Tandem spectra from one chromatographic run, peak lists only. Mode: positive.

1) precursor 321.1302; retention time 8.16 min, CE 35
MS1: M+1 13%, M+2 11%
strong (>30%): 321.130
medium (5-30%): 61.890 126.923 126.928 195.078 219.113 259.852 316.731

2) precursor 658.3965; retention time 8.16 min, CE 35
strong (>30%): 658.396
medium (5-30%): 319.955
weak (<5%): 89.059 133.086 224.199

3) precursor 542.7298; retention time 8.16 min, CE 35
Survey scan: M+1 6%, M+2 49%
strong (>30%): 122.924 206.885 290.846
weak (<5%): 155.157 241.097 425.732

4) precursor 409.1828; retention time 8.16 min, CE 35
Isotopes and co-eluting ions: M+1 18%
strong (>30%): 409.183
medium (5-30%): 89.066 127.165 189.910 203.148
weak (<5%): 89.103 120.974 144.914

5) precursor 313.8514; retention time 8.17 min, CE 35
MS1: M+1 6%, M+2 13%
strong (>30%): 66.081 122.924 178.142 246.129

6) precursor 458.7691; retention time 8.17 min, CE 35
strong (>30%): 122.924 206.885
medium (5-30%): 98.048 175.117 224.160 374.225

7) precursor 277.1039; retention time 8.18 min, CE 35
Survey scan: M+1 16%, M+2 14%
strong (>30%): 124.922 157.049 277.104
medium (5-30%): 92.046 117.076 117.916 122.924 197.029 220.875

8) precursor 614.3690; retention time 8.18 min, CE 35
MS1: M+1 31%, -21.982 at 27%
strong (>30%): 80.990 84.014 89.059 133.086 256.781 568.406 584.026 614.371

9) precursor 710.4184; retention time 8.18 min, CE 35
strong (>30%): 710.426
medium (5-30%): 89.060 122.924 129.078 133.086 148.157 158.055 206.886 290.847 359.128 446.827

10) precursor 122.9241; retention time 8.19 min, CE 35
strong (>30%): 73.954 80.049 92.089 111.123

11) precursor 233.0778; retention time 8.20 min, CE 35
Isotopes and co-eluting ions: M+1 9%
strong (>30%): 90.123 96.921 175.071 207.073

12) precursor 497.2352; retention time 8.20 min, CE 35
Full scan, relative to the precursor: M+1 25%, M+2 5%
strong (>30%): 497.235
weak (<5%): 78.094 83.961 138.974 152.061 242.871 351.166 365.102

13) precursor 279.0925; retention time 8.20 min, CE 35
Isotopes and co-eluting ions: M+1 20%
strong (>30%): 60.035 60.999 72.883 79.890 196.883 219.056 220.060

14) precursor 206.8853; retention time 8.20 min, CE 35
strong (>30%): 122.924 173.462
medium (5-30%): 55.351 59.100 64.695 75.433 127.881 137.752 153.090

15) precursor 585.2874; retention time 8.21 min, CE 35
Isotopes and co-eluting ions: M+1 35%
strong (>30%): 585.286
medium (5-30%): 327.166 384.187
weak (<5%): 90.071 131.046 346.377

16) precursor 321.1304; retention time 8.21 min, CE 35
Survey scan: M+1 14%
strong (>30%): 72.820 83.713 84.337 89.679 121.671 153.208 154.288 159.467 173.464 195.548 321.130

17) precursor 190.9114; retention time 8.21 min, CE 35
strong (>30%): 147.159 160.903 173.159

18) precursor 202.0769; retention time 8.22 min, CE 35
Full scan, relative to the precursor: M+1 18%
strong (>30%): 202.077
medium (5-30%): 64.961
weak (<5%): 58.996 73.911 134.948

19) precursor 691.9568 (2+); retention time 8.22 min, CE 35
strong (>30%): 147.346 147.355 147.364 147.372 173.463 208.530 316.047 331.005 360.348 437.959 456.354 1132.347 1193.010 1337.858

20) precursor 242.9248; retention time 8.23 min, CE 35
strong (>30%): 106.950 166.246 173.457
medium (5-30%): 73.380 76.273 87.285 146.071

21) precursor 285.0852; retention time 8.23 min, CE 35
strong (>30%): 143.117
medium (5-30%): 72.104 153.162 211.071 218.073 266.903

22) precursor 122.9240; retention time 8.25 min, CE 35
strong (>30%): 52.893 58.974 96.044

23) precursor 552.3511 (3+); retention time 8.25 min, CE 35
strong (>30%): 173.455 173.464
medium (5-30%): 177.112 221.139 427.600 480.422 509.447 582.793 687.602 817.224 884.841 1070.779 1320.402 1456.188

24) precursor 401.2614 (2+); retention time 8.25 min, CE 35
strong (>30%): 173.460
medium (5-30%): 89.059 111.759 146.988 236.500 245.213 245.501 259.687 499.136 640.012 646.041 676.056 745.905 767.393

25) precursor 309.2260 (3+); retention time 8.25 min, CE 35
strong (>30%): 147.341 147.349 147.360 147.368 147.377 157.626 173.463 251.673 257.876 369.268 432.200 714.695 738.973 773.956

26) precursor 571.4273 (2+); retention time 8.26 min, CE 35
strong (>30%): 173.463
medium (5-30%): 115.499 127.324 132.753 133.085 159.525 177.111 181.797 193.794 199.471 313.746 557.104

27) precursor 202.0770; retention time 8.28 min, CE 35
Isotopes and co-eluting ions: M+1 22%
strong (>30%): 202.077
weak (<5%): 52.943 67.012 70.065 92.067 102.091 104.102 105.916

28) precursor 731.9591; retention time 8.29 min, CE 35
strong (>30%): 85.058 87.044 89.060 133.086 178.155 231.797 429.301 451.328

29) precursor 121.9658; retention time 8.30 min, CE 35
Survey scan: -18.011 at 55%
strong (>30%): 51.000 93.057 118.949 119.996

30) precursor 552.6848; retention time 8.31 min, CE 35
strong (>30%): 77.038 89.059 102.076 124.993 133.085 177.111 265.951 298.025 492.547

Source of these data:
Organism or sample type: Homo sapiens
Instrument: Obitrap ID-X Tribrid
Clinical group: deceased body donor
Material: tibial bone
Time: 219 days post-mortem
Method: HILIC, positive ESI, metabolomics
Decomposition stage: Skeletonised
Study: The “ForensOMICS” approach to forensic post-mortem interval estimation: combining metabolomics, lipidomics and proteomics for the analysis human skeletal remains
